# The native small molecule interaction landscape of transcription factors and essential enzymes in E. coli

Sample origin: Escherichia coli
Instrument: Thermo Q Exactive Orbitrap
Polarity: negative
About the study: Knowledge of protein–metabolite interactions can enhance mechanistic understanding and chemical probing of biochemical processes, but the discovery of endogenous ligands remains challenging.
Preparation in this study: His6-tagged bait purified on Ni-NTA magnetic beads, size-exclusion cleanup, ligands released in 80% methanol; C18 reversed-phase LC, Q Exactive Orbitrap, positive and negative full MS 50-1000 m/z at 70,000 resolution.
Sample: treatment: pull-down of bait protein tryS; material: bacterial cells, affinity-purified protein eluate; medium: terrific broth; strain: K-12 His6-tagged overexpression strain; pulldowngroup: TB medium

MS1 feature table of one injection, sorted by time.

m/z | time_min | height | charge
307.139 | 3.77 | 2.3e4 | -
297.134 | 3.77 | 1.7e4 | -
229.144 | 3.79 | 5.4e4 | -
299.113 | 3.79 | 1.5e4 | -
286.002 | 3.79 | 1.5e4 | -
363.166 | 3.79 | 1.4e4 | -
109.039 | 3.81 | 2.1e4 | -
245.139 | 3.83 | 1.5e4 | -
144.991 | 3.83 | 1.5e4 | -
334.150 | 3.85 | 5.4e4 | -
171.011 | 3.85 | 2.0e4 | -
245.066 | 3.85 | 1.3e4 | -
188.100 | 3.88 | 1.6e4 | -
152.985 | 3.88 | 1.4e4 | -
259.155 | 3.88 | 1.2e4 | -
151.042 | 3.90 | 2.3e4 | -
195.029 | 3.90 | 1.6e4 | -
170.031 | 3.90 | 1.4e4 | -
355.340 | 3.90 | 1.2e4 | -
269.175 | 3.92 | 1.5e4 | -
121.069 | 3.94 | 1.4e4 | -
239.059 | 3.96 | 1.3e4 | -
293.175 | 3.96 | 1.2e4 | -
325.165 | 3.98 | 2.6e4 | -
270.215 | 3.98 | 1.9e4 | -
286.166 | 3.98 | 1.6e4 | -
330.308 | 3.98 | 1.4e4 | -
149.023 | 4.00 | 3.0e4 | -
137.096 | 4.00 | 1.6e4 | -
116.042 | 4.00 | 1.3e4 | -
351.166 | 4.02 | 3.0e4 | -
212.092 | 4.02 | 1.9e4 | -
207.102 | 4.02 | 1.5e4 | -
202.108 | 4.05 | 4.3e4 | -
166.123 | 4.05 | 3.7e4 | -
107.016 | 4.05 | 1.5e4 | -
247.170 | 4.05 | 1.4e4 | -
1381.968 | 4.05 | 1.4e4 | -
210.113 | 4.07 | 4.4e4 | -
349.186 | 4.07 | 2.8e4 | -
331.139 | 4.07 | 2.6e4 | -
269.078 | 4.07 | 2.0e4 | -
168.102 | 4.07 | 2.0e4 | -
286.002 | 4.07 | 1.6e4 | -
250.072 | 4.07 | 1.5e4 | -
144.054 | 4.07 | 1.3e4 | -
127.002 | 4.07 | 1.3e4 | -
187.115 | 4.09 | 1.6e4 | -
250.144 | 4.09 | 1.6e4 | -
281.139 | 4.09 | 1.5e4 | -
211.170 | 4.09 | 1.4e4 | -
253.083 | 4.11 | 1.1e5 | -
214.144 | 4.11 | 3.1e4 | -
133.065 | 4.11 | 1.5e4 | -
285.098 | 4.11 | 1.4e4 | -
154.964 | 4.11 | 1.4e4 | -
178.976 | 4.11 | 1.3e4 | -
166.043 | 4.11 | 1.2e4 | -
245.066 | 4.11 | 1.2e4 | -
309.170 | 4.13 | 5.3e4 | -
214.942 | 4.13 | 1.5e4 | -
327.145 | 4.13 | 1.4e4 | -
365.181 | 4.13 | 1.4e4 | -
249.098 | 4.13 | 1.2e4 | -
287.150 | 4.15 | 1.7e4 | -
118.050 | 4.15 | 1.3e4 | -
405.212 | 4.17 | 2.6e4 | -
116.042 | 4.17 | 1.2e4 | -
121.075 | 4.20 | 2.4e4 | -
111.019 | 4.22 | 4.5e4 | -
311.186 | 4.24 | 4.9e4 | -
393.213 | 4.26 | 6.1e4 | -
226.006 | 4.26 | 2.5e4 | -
170.035 | 4.26 | 2.3e4 | -
227.004 | 4.26 | 2.2e4 | -
150.956 | 4.26 | 1.4e4 | -
1381.969 | 4.26 | 1.3e4 | -
293.176 | 4.28 | 1.7e4 | -
193.050 | 4.28 | 1.5e4 | -
255.160 | 4.28 | 1.4e4 | -
134.046 | 4.28 | 1.4e4 | -
183.014 | 4.28 | 1.2e4 | -
194.045 | 4.30 | 9.0e4 | -
242.103 | 4.30 | 1.5e4 | -
312.914 | 4.30 | 1.4e4 | -
116.960 | 4.30 | 1.2e4 | -
121.031 | 4.32 | 5.0e4 | -
177.055 | 4.32 | 2.1e4 | -
299.113 | 4.32 | 1.6e4 | -
305.124 | 4.32 | 1.3e4 | -
330.999 | 4.37 | 2.8e4 | -
409.207 | 4.37 | 2.0e4 | -
261.098 | 4.37 | 1.5e4 | -
221.066 | 4.39 | 1.6e4 | -
407.228 | 4.39 | 1.6e4 | -
270.215 | 4.39 | 1.4e4 | -
125.899 | 4.41 | 1.1e5 | -
359.171 | 4.41 | 1.9e4 | -
227.986 | 4.41 | 1.6e4 | -
118.941 | 4.43 | 1.7e4 | -
230.946 | 4.43 | 1.7e4 | -
130.991 | 4.43 | 1.5e4 | -
269.077 | 4.43 | 1.5e4 | -
285.098 | 4.43 | 1.4e4 | -
150.063 | 4.45 | 1.6e4 | -
198.113 | 4.47 | 1.2e5 | -
154.123 | 4.47 | 2.7e4 | -
158.992 | 4.47 | 1.7e4 | -
210.040 | 4.47 | 1.5e4 | -
116.894 | 4.47 | 1.5e4 | -
343.139 | 4.47 | 1.5e4 | -
232.924 | 4.49 | 1.0e5 | -
235.072 | 4.49 | 4.9e4 | -
463.255 | 4.49 | 1.8e4 | -
233.924 | 4.49 | 1.5e4 | -
107.016 | 4.49 | 1.4e4 | -
135.047 | 4.54 | 2.1e4 | -
146.986 | 4.56 | 6.6e4 | -
133.065 | 4.56 | 1.6e4 | -
210.983 | 4.58 | 2.7e4 | -
118.040 | 4.58 | 2.4e4 | -
211.170 | 4.58 | 1.2e4 | -
118.028 | 4.60 | 2.0e4 | -
281.160 | 4.60 | 1.4e4 | -
251.128 | 4.60 | 1.3e4 | -
226.071 | 4.62 | 6.2e4 | -
315.181 | 4.62 | 2.6e4 | -
451.254 | 4.62 | 2.3e4 | -
169.069 | 4.62 | 1.7e4 | -
116.894 | 4.62 | 1.4e4 | -
228.160 | 4.64 | 1.3e5 | -
125.899 | 4.64 | 9.9e4 | -
207.138 | 4.64 | 7.5e4 | -
401.327 | 4.64 | 2.6e4 | -
257.175 | 4.64 | 2.1e4 | -
350.839 | 4.64 | 1.7e4 | -
162.981 | 4.66 | 1.8e4 | -
271.155 | 4.66 | 1.7e4 | -
324.859 | 4.66 | 1.5e4 | -
154.964 | 4.66 | 1.4e4 | -
221.118 | 4.66 | 1.4e4 | -
173.117 | 4.69 | 4.0e4 | -
165.091 | 4.69 | 1.9e4 | -
255.160 | 4.69 | 1.6e4 | -
226.108 | 4.69 | 1.6e4 | -
165.058 | 4.71 | 1.1e5 | -
230.945 | 4.71 | 1.5e4 | -
285.170 | 4.71 | 1.5e4 | -
117.045 | 4.71 | 1.5e4 | -
132.065 | 4.71 | 1.4e4 | -
186.084 | 4.73 | 1.4e4 | -
181.050 | 4.75 | 2.1e4 | -
182.008 | 4.77 | 4.3e4 | -
180.998 | 4.77 | 1.3e4 | -
193.099 | 4.79 | 1.1e5 | -
285.207 | 4.81 | 3.1e4 | -
242.103 | 4.81 | 1.4e4 | -
209.154 | 4.83 | 1.5e4 | -
116.042 | 4.83 | 1.4e4 | -
159.083 | 4.83 | 1.3e4 | -
341.288 | 4.86 | 1.7e4 | -
325.165 | 4.86 | 1.6e4 | -
187.116 | 4.86 | 1.4e4 | -
135.080 | 4.86 | 1.3e4 | -
325.293 | 4.90 | 2.5e4 | -
227.004 | 4.90 | 1.5e4 | -
202.952 | 4.90 | 1.4e4 | -
188.100 | 4.92 | 1.8e4 | -
125.899 | 4.96 | 1.2e5 | -
216.830 | 4.96 | 2.6e4 | -
234.932 | 4.96 | 1.7e4 | -
219.050 | 4.98 | 1.6e4 | -
233.066 | 4.98 | 1.4e4 | -
255.160 | 5.00 | 1.7e4 | -
214.942 | 5.00 | 1.6e4 | -
302.985 | 5.03 | 2.1e4 | -
204.087 | 5.03 | 1.3e4 | -
194.939 | 5.05 | 3.9e4 | -
297.170 | 5.05 | 2.4e4 | -
341.160 | 5.05 | 2.0e4 | -
195.138 | 5.05 | 1.6e4 | -
239.059 | 5.05 | 1.6e4 | -
250.144 | 5.05 | 1.4e4 | -
209.081 | 5.07 | 2.2e4 | -
201.149 | 5.07 | 1.9e4 | -
207.102 | 5.07 | 1.7e4 | -
180.998 | 5.07 | 1.6e4 | -
155.030 | 5.09 | 4.7e4 | -
271.191 | 5.09 | 2.3e4 | -
166.992 | 5.09 | 2.1e4 | -
305.124 | 5.09 | 1.7e4 | -
221.066 | 5.09 | 1.7e4 | -
127.014 | 5.09 | 1.6e4 | -
307.139 | 5.09 | 1.5e4 | -
223.097 | 5.11 | 1.7e4 | -
233.066 | 5.11 | 1.3e4 | -
176.935 | 5.13 | 4.4e4 | -
343.176 | 5.13 | 2.1e4 | -
389.181 | 5.13 | 1.8e4 | -
327.145 | 5.13 | 1.8e4 | -
